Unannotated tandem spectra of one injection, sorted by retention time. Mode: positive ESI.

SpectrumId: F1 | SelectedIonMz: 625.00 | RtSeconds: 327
mz;Relative intensity
91.055;36
114.092;100
123.081;65
135.082;41
160.074;72
166.086;68
180.067;37
207.067;49
226.159;38
238.160;59
240.175;54
325.199;64
577.396;40
604.898;43

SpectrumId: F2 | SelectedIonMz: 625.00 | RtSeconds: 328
mz;Relative intensity
91.055;40
114.092;100
123.081;68
135.081;49
160.073;71
207.067;58
226.160;37
238.160;66
240.175;54
292.228;41
325.199;73
341.164;41
577.395;54
604.897;45

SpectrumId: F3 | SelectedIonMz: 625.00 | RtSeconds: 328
mz;Relative intensity
114.092;90
123.081;48
135.081;43
160.070;100
207.066;41
238.159;69
240.175;46
242.142;50
257.166;48
265.108;37
325.197;49
564.364;44
577.395;47
604.896;37

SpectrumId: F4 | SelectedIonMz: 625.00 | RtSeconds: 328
mz;Relative intensity
114.092;80
135.081;40
160.068;100
207.067;40
226.159;32
238.159;54
240.175;34
242.142;62
257.165;62
325.197;30
416.133;34
451.277;33
564.363;68
577.394;41

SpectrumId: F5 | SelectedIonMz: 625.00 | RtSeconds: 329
mz;Relative intensity
114.092;77
135.081;40
149.024;26
160.068;100
207.066;37
238.161;43
240.175;26
242.142;60
257.165;60
265.108;27
416.132;40
451.279;52
564.363;80
577.395;40

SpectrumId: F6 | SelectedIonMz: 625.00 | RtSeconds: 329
mz;Relative intensity
114.092;85
135.081;39
149.025;33
160.069;100
207.066;39
210.149;34
238.160;35
242.142;60
257.166;58
318.098;33
416.132;57
451.278;83
564.363;98
577.395;44

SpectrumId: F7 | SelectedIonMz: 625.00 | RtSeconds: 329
mz;Relative intensity
114.092;91
135.081;33
149.024;37
160.071;85
207.066;46
210.150;35
242.142;42
257.165;38
318.098;41
385.092;31
416.132;65
451.278;100
564.363;76
577.395;37

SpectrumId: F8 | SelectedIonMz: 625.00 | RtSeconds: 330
mz;Relative intensity
114.092;100
149.024;37
160.074;75
207.066;54
210.149;38
211.091;47
230.191;43
311.180;50
385.090;46
416.133;57
451.278;79
516.282;57
564.363;38
577.395;43

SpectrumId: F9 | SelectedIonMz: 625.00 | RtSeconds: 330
mz;Relative intensity
91.054;31
114.092;100
160.076;65
207.066;50
210.149;32
211.091;48
229.101;41
230.191;43
311.179;55
385.090;60
451.278;36
516.282;88
516.784;38
577.395;40

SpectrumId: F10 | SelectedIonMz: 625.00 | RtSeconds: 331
mz;Relative intensity
114.092;69
160.076;41
207.066;33
211.091;25
230.192;27
240.176;22
242.191;24
265.109;21
311.180;32
385.090;38
479.153;24
516.283;100
516.785;48
577.394;28

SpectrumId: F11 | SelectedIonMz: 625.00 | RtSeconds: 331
mz;Relative intensity
91.055;18
114.092;55
160.076;32
207.067;29
230.191;20
240.175;18
242.190;19
385.090;19
464.312;19
479.154;29
516.284;100
516.785;45
517.289;19
577.394;21

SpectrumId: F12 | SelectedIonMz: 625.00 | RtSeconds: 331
mz;Relative intensity
114.092;76
123.081;28
160.076;50
207.067;43
230.190;25
240.175;28
340.192;33
363.142;25
479.154;43
516.283;100
516.785;51
564.365;26
575.401;26
577.395;34

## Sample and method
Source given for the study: cover crops
Study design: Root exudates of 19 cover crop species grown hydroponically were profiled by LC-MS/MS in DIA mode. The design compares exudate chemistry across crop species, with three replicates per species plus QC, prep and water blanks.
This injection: setting: hydroponic; method: UPLC T3 column, positive mode, Q-TOF DIA; material: root exudate
Project: CoverCrop RootExudates LCMS/MS DIA
